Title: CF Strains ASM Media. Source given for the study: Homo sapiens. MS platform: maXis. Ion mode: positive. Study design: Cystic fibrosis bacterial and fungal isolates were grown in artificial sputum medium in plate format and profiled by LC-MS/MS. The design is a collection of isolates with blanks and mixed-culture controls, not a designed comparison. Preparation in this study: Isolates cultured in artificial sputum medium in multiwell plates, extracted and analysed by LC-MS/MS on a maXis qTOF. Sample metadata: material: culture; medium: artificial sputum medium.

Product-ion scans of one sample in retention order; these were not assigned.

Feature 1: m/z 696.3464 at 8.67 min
• 659.2870 <1.00>
• 637.3016 <0.32>
• 581.2449 <0.32>
• 638.2988 <0.23>
• 582.2427 <0.14>
• 393.0922 <0.12>
• 525.1813 <0.10>
• 660.2817 <0.07>
• 659.3604 <0.06>
• 583.2509 <0.06>

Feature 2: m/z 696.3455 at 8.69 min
• 659.2877 <1.00>
• 581.2448 <0.31>
• 637.3036 <0.29>
• 582.2446 <0.13>
• 660.2940 <0.09>
• 583.2393 <0.06>
• 526.1922 <0.06>
• 525.1750 <0.05>
• 282.2753 <0.05>
• 393.0867 <0.05>

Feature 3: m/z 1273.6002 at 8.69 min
• 637.3040 <1.00>
• 638.3121 <0.52>
• 581.2382 <0.16>
• 842.5161 <0.14>
• 782.5546 <0.12>
• 381.1474 <0.11>
• 580.9648 <0.10>
• 582.2537 <0.10>
• 628.5440 <0.10>
• 766.5446 <0.09>

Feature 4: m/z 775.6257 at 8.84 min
• 184.0733 <1.00>
• 265.2763 <0.18>
• 775.6146 <0.16>
• 184.1022 <0.16>
• 187.0939 <0.15>
• 325.3192 <0.13>
• 185.0747 <0.12>
• 94.8876 <0.11>
• 308.1383 <0.11>
• 259.0142 <0.10>

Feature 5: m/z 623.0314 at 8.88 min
• 623.0317 <1.00>
• 621.4457 <0.59>
• 620.3715 <0.46>
• 264.2691 <0.45>
• 604.6086 <0.44>
• 479.1411 <0.36>
• 619.4259 <0.36>
• 279.0927 <0.35>
• 339.2903 <0.35>
• 175.1338 <0.32>

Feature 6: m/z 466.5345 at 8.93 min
• 466.5377 <1.00>
• 199.0045 <0.15>
• 316.1490 <0.14>
• 81.0673 <0.14>
• 185.0791 <0.14>
• 207.0539 <0.14>
• 111.0799 <0.13>
• 97.9108 <0.13>
• 230.1404 <0.13>
• 231.0551 <0.12>

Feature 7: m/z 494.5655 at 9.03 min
• 494.5654 <1.00>
• 362.1867 <0.10>
• 242.2489 <0.10>
• 242.2838 <0.09>
• 270.3160 <0.07>
• 270.2771 <0.05>
• 442.7990 <0.05>
• 223.1650 <0.05>
• 306.1237 <0.05>
• 229.0413 <0.05>

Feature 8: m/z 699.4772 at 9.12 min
• 184.0737 <1.00>
• 186.1227 <0.27>
• 242.2842 <0.20>
• 339.2889 <0.16>
• 175.1353 <0.15>
• 291.2199 <0.15>
• 127.1512 <0.14>
• 133.0872 <0.13>
• 343.1063 <0.13>
• 255.1609 <0.13>

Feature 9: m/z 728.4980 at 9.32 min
• 184.0731 <1.00>
• 728.5020 <0.09>
• 587.5412 <0.08>
• 686.4583 <0.08>
• 685.4260 <0.06>
• 589.5510 <0.05>
• 244.1683 <0.04>
• 686.4244 <0.04>
• 185.0775 <0.04>
• 273.1996 <0.04>

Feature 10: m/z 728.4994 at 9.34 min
• 184.0735 <1.00>
• 186.1251 <0.11>
• 589.5563 <0.10>
• 685.4412 <0.07>
• 591.5300 <0.06>
• 728.4911 <0.06>
• 687.4534 <0.05>
• 339.2838 <0.05>
• 313.2036 <0.04>
• 713.6025 <0.04>

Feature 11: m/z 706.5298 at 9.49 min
• 184.0724 <1.00>
• 185.0728 <0.11>
• 131.0381 <0.10>
• 343.2387 <0.06>
• 340.2939 <0.06>
• 341.2969 <0.06>
• 122.8729 <0.06>
• 703.5037 <0.06>
• 173.1149 <0.06>
• 203.1763 <0.06>

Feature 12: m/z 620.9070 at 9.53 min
• 264.2649 <1.00>
• 619.3715 <0.84>
• 166.0919 <0.79>
• 333.1931 <0.72>
• 188.1024 <0.62>
• 617.4958 <0.61>
• 167.0900 <0.58>
• 177.1132 <0.56>
• 276.1548 <0.56>
• 402.7906 <0.56>

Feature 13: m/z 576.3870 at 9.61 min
• 537.3076 <1.00>
• 574.5154 <0.22>
• 538.3160 <0.21>
• 576.3937 <0.17>
• 515.3250 <0.16>
• 144.0764 <0.15>
• 573.4133 <0.13>
• 95.9927 <0.13>
• 189.1113 <0.13>
• 166.0869 <0.12>

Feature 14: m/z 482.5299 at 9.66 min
• 482.5285 <1.00>
• 480.5500 <0.67>
• 258.2809 <0.17>
• 254.2817 <0.16>
• 230.2561 <0.12>
• 462.5015 <0.12>
• 464.5074 <0.11>
• 242.2859 <0.11>
• 282.3128 <0.11>
• 436.7711 <0.11>

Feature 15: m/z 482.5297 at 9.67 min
• 482.5266 <1.00>
• 480.5490 <0.56>
• 254.2840 <0.33>
• 464.5191 <0.26>
• 258.2760 <0.18>
• 282.3195 <0.14>
• 230.2401 <0.13>
• 480.5039 <0.13>
• 281.1456 <0.13>
• 334.2320 <0.13>

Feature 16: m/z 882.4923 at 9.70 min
• 305.9797 <1.00>
• 882.4866 <0.42>
• 303.9861 <0.26>
• 880.4777 <0.22>
• 603.5308 <0.20>
• 306.9814 <0.17>
• 194.1219 <0.16>
• 192.0007 <0.14>
• 215.1373 <0.13>
• 286.3118 <0.13>

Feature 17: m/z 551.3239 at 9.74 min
• 551.3257 <1.00>
• 264.2664 <0.17>
• 296.2926 <0.06>
• 252.2715 <0.06>
• 253.2844 <0.05>
• 87.0404 <0.05>
• 134.0704 <0.05>
• 510.5499 <0.05>
• 549.4438 <0.05>
• 257.2703 <0.05>

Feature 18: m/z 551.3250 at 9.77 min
• 551.3265 <1.00>
• 264.2730 <0.18>
• 89.0643 <0.10>
• 85.0472 <0.09>
• 280.2628 <0.08>
• 361.1889 <0.08>
• 380.2242 <0.07>
• 256.2511 <0.07>
• 411.2080 <0.07>
• 135.1198 <0.07>

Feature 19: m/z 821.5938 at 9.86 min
• 184.0742 <1.00>
• 821.5969 <0.47>
• 818.6744 <0.12>
• 185.0750 <0.12>
• 305.9756 <0.10>
• 283.1721 <0.09>
• 166.7946 <0.08>
• 817.5436 <0.08>
• 166.1278 <0.08>
• 105.1097 <0.07>

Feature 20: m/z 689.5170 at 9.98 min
• 689.5189 <1.00>
• 184.0708 <0.08>
• 686.4366 <0.06>
• 97.1040 <0.06>
• 687.4341 <0.05>
• 686.6565 <0.05>
• 233.1720 <0.05>
• 203.1282 <0.05>
• 487.3780 <0.05>
• 151.1472 <0.05>

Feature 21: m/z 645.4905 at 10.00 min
• 645.4915 <1.00>
• 264.2690 <0.08>
• 507.4447 <0.07>
• 121.0115 <0.06>
• 149.1282 <0.06>
• 181.0820 <0.06>
• 429.8646 <0.06>
• 511.8445 <0.06>
• 232.1380 <0.06>
• 253.1548 <0.06>

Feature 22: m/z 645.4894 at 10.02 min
• 645.4906 <1.00>
• 628.5986 <0.16>
• 264.2669 <0.13>
• 643.5817 <0.12>
• 643.5455 <0.12>
• 115.0748 <0.11>
• 341.3226 <0.11>
• 126.0999 <0.11>
• 101.0732 <0.10>
• 288.9886 <0.10>

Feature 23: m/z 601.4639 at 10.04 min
• 601.4682 <1.00>
• 90.0934 <0.10>
• 599.3969 <0.09>
• 177.1317 <0.09>
• 305.1273 <0.08>
• 87.0423 <0.08>
• 182.0867 <0.08>
• 312.2941 <0.08>
• 473.3150 <0.07>
• 131.0677 <0.07>

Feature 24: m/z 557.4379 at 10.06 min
• 557.4379 <1.00>
• 86.0603 <0.08>
• 293.2996 <0.07>
• 458.2889 <0.07>
• 87.0410 <0.07>
• 177.1159 <0.06>
• 96.1232 <0.06>
• 457.2857 <0.06>
• 485.3877 <0.06>
• 491.3576 <0.06>

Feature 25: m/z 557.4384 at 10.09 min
• 557.4368 <1.00>
• 120.0948 <0.13>
• 179.1481 <0.11>
• 153.1285 <0.11>
• 363.1788 <0.10>
• 178.1385 <0.10>
• 177.1132 <0.10>
• 508.5714 <0.10>
• 103.0715 <0.09>
• 125.0663 <0.09>

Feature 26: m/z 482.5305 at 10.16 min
• 482.5271 <1.00>
• 480.5487 <0.49>
• 254.2843 <0.20>
• 464.5119 <0.11>
• 258.2868 <0.10>
• 255.2858 <0.10>
• 282.3196 <0.10>
• 228.2290 <0.08>
• 123.1156 <0.07>
• 255.2342 <0.06>

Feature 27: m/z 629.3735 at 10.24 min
• 629.3700 <1.00>
• 310.3019 <0.10>
• 225.0423 <0.10>
• 271.1564 <0.10>
• 242.2803 <0.09>
• 273.1108 <0.08>
• 284.3038 <0.08>
• 627.6519 <0.08>
• 375.3521 <0.08>
• 453.2877 <0.08>

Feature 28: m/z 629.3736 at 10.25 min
• 629.3702 <1.00>
• 627.5661 <0.12>
• 213.1245 <0.11>
• 443.2756 <0.11>
• 262.2072 <0.10>
• 431.3620 <0.09>
• 627.4482 <0.09>
• 299.1259 <0.08>
• 401.1089 <0.08>
• 255.1545 <0.08>

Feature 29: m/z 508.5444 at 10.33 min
• 256.2627 <1.00>
• 492.5445 <0.92>
• 255.2920 <0.76>
• 282.3122 <0.62>
• 93.9470 <0.61>
• 433.7973 <0.60>
• 254.2886 <0.57>
• 506.5732 <0.55>
• 393.3242 <0.54>
• 257.2578 <0.53>

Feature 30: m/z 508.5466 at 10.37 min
• 508.5467 <1.00>
• 284.2932 <0.16>
• 506.5637 <0.08>
• 256.3018 <0.08>
• 85.1022 <0.07>
• 123.1177 <0.07>
• 268.2991 <0.07>
• 256.2716 <0.07>
• 105.0710 <0.06>
• 184.0744 <0.06>

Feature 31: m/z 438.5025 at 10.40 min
• 438.5058 <1.00>
• 95.0834 <0.14>
• 149.0604 <0.14>
• 238.2166 <0.14>
• 165.0740 <0.12>
• 412.9637 <0.12>
• 185.0684 <0.11>
• 211.0201 <0.10>
• 184.0719 <0.10>
• 186.2167 <0.10>

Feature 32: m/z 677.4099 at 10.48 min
• 577.5234 <1.00>
• 81.0744 <0.78>
• 264.2711 <0.73>
• 632.4150 <0.64>
• 675.5227 <0.64>
• 383.0122 <0.61>
• 675.5886 <0.61>
• 80.9456 <0.57>
• 617.5143 <0.56>
• 369.3682 <0.55>

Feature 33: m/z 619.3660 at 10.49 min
• 619.3637 <1.00>
• 362.3059 <0.33>
• 617.5130 <0.33>
• 264.2686 <0.29>
• 478.0018 <0.29>
• 188.1500 <0.27>
• 617.5975 <0.26>
• 528.0204 <0.24>
• 313.2794 <0.22>
• 314.2746 <0.22>

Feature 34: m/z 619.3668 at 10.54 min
• 619.3715 <1.00>
• 617.5138 <0.77>
• 616.5861 <0.53>
• 264.2642 <0.39>
• 540.0064 <0.38>
• 151.1449 <0.35>
• 341.3006 <0.35>
• 109.0985 <0.33>
• 415.9985 <0.33>
• 157.0695 <0.32>

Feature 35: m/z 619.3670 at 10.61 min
• 619.3660 <1.00>
• 540.0167 <0.69>
• 617.5103 <0.50>
• 617.4046 <0.40>
• 560.5181 <0.37>
• 264.2744 <0.36>
• 413.9756 <0.34>
• 616.5773 <0.33>
• 250.1339 <0.32>
• 333.1749 <0.29>

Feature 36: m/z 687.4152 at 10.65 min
• 687.4127 <1.00>
• 685.4373 <0.15>
• 619.5314 <0.12>
• 137.8391 <0.11>
• 549.4873 <0.11>
• 157.1244 <0.10>
• 649.6188 <0.10>
• 617.5126 <0.10>
• 175.1373 <0.10>
• 150.0667 <0.09>

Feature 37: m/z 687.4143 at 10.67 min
• 687.4139 <1.00>
• 619.5194 <0.18>
• 594.3852 <0.12>
• 87.0431 <0.12>
• 371.2237 <0.12>
• 175.1005 <0.11>
• 618.5189 <0.11>
• 282.2764 <0.11>
• 450.9590 <0.11>
• 621.4327 <0.09>

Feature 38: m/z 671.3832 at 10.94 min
• 671.3837 <1.00>
• 181.9526 <0.14>
• 118.1228 <0.14>
• 121.0990 <0.14>
• 197.2446 <0.13>
• 577.5392 <0.12>
• 311.2902 <0.12>
• 393.2215 <0.12>
• 222.1295 <0.12>
• 322.0826 <0.11>

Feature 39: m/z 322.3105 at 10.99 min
• 322.3092 <1.00>
• 110.0630 <0.12>
• 136.1151 <0.11>
• 208.8338 <0.10>
• 97.0472 <0.09>
• 192.8829 <0.09>
• 150.1275 <0.09>
• 240.1378 <0.09>
• 278.1335 <0.08>
• 111.0693 <0.08>

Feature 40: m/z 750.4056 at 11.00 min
• 709.3807 <1.00>
• 710.3827 <0.61>
• 711.3821 <0.40>
• 712.3843 <0.26>
• 87.0436 <0.24>
• 184.0721 <0.21>
• 748.4990 <0.15>
• 145.0921 <0.14>
• 185.0726 <0.14>
• 310.3088 <0.13>

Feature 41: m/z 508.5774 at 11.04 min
• 508.5810 <1.00>
• 256.2653 <0.27>
• 282.3206 <0.22>
• 254.2820 <0.20>
• 409.2069 <0.11>
• 282.2863 <0.10>
• 174.8006 <0.10>
• 270.3224 <0.10>
• 256.9388 <0.10>
• 206.9422 <0.10>

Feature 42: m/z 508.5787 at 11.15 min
• 508.5793 <1.00>
• 282.3168 <0.21>
• 492.5459 <0.19>
• 338.3798 <0.13>
• 284.2949 <0.11>
• 256.2634 <0.10>
• 469.3744 <0.10>
• 258.2882 <0.09>
• 189.1302 <0.09>
• 286.3040 <0.09>

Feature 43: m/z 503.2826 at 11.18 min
• 503.2836 <1.00>
• 501.3812 <0.17>
• 457.2734 <0.17>
• 231.1002 <0.14>
• 494.5306 <0.13>
• 439.7875 <0.13>
• 219.0531 <0.12>
• 399.2953 <0.12>
• 458.2883 <0.11>
• 473.1505 <0.11>

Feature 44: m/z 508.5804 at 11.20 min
• 508.5811 <1.00>
• 492.5460 <0.28>
• 256.2613 <0.24>
• 505.5161 <0.22>
• 254.2826 <0.22>
• 211.0891 <0.11>
• 490.4016 <0.10>
• 234.0529 <0.10>
• 258.2803 <0.10>
• 464.5122 <0.10>

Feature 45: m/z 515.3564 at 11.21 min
• 515.3548 <1.00>
• 513.5682 <0.24>
• 256.2579 <0.20>
• 513.5156 <0.19>
• 512.5506 <0.17>
• 73.0041 <0.17>
• 144.0978 <0.15>
• 283.2590 <0.15>
• 284.2535 <0.14>
• 302.3004 <0.14>

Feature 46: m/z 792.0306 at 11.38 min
• 790.5298 <1.00>
• 184.0750 <0.72>
• 789.6266 <0.34>
• 164.0075 <0.26>
• 264.1772 <0.26>
• 206.1384 <0.25>
• 788.6224 <0.25>
• 788.5269 <0.22>
• 747.4841 <0.21>
• 233.1791 <0.20>

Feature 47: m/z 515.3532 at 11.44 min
• 515.3540 <1.00>
• 512.5164 <0.18>
• 363.8000 <0.15>
• 513.4977 <0.15>
• 256.2986 <0.14>
• 473.0248 <0.14>
• 512.5624 <0.14>
• 225.8988 <0.13>
• 286.9980 <0.12>
• 409.8463 <0.12>

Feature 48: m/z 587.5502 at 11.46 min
• 587.5484 <1.00>
• 301.0128 <0.09>
• 262.2201 <0.09>
• 273.2260 <0.09>
• 184.8871 <0.09>
• 189.1605 <0.08>
• 552.4421 <0.08>
• 585.3956 <0.08>
• 153.1260 <0.08>
• 270.0612 <0.07>

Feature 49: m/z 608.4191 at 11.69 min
• 608.4194 <1.00>
• 605.4111 <0.08>
• 205.1191 <0.07>
• 171.0237 <0.07>
• 284.7198 <0.07>
• 550.4210 <0.07>
• 554.5654 <0.07>
• 296.3236 <0.06>
• 531.3379 <0.06>
• 606.5626 <0.06>

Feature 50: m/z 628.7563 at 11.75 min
• 586.4397 <1.00>
• 587.4429 <0.25>
• 530.3748 <0.22>
• 474.3097 <0.12>
• 531.3802 <0.09>
• 626.3087 <0.09>
• 244.1659 <0.08>
• 356.9148 <0.07>
• 233.1803 <0.07>
• 99.0789 <0.07>

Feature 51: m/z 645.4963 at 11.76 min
• 608.4223 <1.00>
• 284.2947 <0.11>
• 609.4230 <0.10>
• 291.2241 <0.07>
• 264.2703 <0.07>
• 610.2711 <0.06>
• 367.1265 <0.06>
• 623.4246 <0.05>
• 218.1046 <0.05>
• 607.3577 <0.04>

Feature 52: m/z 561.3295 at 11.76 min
• 561.3278 <1.00>
• 559.3861 <0.89>
• 559.5152 <0.82>
• 457.2933 <0.31>
• 558.5154 <0.21>
• 516.3215 <0.20>
• 516.3757 <0.17>
• 488.7188 <0.16>
• 209.1190 <0.16>
• 295.1861 <0.15>

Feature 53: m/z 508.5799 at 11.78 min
• 508.5828 <1.00>
• 282.3212 <0.18>
• 505.5127 <0.11>
• 254.2845 <0.10>
• 139.8749 <0.09>
• 492.5519 <0.09>
• 488.4721 <0.08>
• 213.0116 <0.08>
• 427.0098 <0.08>
• 506.4630 <0.08>

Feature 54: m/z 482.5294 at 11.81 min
• 480.5474 <1.00>
• 482.5293 <0.96>
• 464.5156 <0.38>
• 254.2832 <0.25>
• 259.2792 <0.21>
• 177.1160 <0.18>
• 282.3119 <0.17>
• 285.2903 <0.16>
• 210.0567 <0.15>
• 80.9493 <0.15>

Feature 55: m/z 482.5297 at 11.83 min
• 482.5329 <1.00>
• 480.5466 <0.58>
• 480.5124 <0.41>
• 226.2502 <0.36>
• 254.2756 <0.36>
• 464.5181 <0.36>
• 282.3095 <0.26>
• 479.9290 <0.15>
• 256.3111 <0.15>
• 265.1705 <0.14>

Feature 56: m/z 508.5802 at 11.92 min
• 508.5796 <1.00>
• 256.2644 <0.16>
• 492.5493 <0.16>
• 464.5121 <0.12>
• 136.0388 <0.10>
• 505.5064 <0.10>
• 87.0478 <0.10>
• 282.3168 <0.10>
• 505.5540 <0.08>
• 328.1972 <0.08>

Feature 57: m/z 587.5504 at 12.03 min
• 587.5480 <1.00>
• 427.2543 <0.20>
• 460.4698 <0.16>
• 172.1151 <0.13>
• 107.9660 <0.12>
• 213.0120 <0.12>
• 222.1509 <0.11>
• 311.2912 <0.11>
• 449.3449 <0.11>
• 541.3243 <0.10>

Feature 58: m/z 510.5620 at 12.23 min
• 510.5616 <1.00>
• 508.5827 <1.00>
• 254.2473 <0.27>
• 492.5465 <0.20>
• 282.2782 <0.19>
• 254.2806 <0.17>
• 256.2640 <0.17>
• 255.2884 <0.14>
• 298.1262 <0.13>
• 286.3174 <0.11>

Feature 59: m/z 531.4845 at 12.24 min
• 531.4818 <1.00>
• 87.0441 <0.17>
• 529.4039 <0.13>
• 162.0486 <0.12>
• 285.1894 <0.12>
• 453.1017 <0.12>
• 273.0781 <0.11>
• 443.1206 <0.11>
• 301.0714 <0.11>
• 280.2595 <0.11>

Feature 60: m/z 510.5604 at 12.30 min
• 508.5801 <1.00>
• 510.5607 <0.79>
• 282.2818 <0.25>
• 283.2603 <0.20>
• 492.5457 <0.16>
• 254.2807 <0.14>
• 254.2464 <0.14>
• 256.2603 <0.14>
• 286.3207 <0.12>
• 258.2755 <0.10>
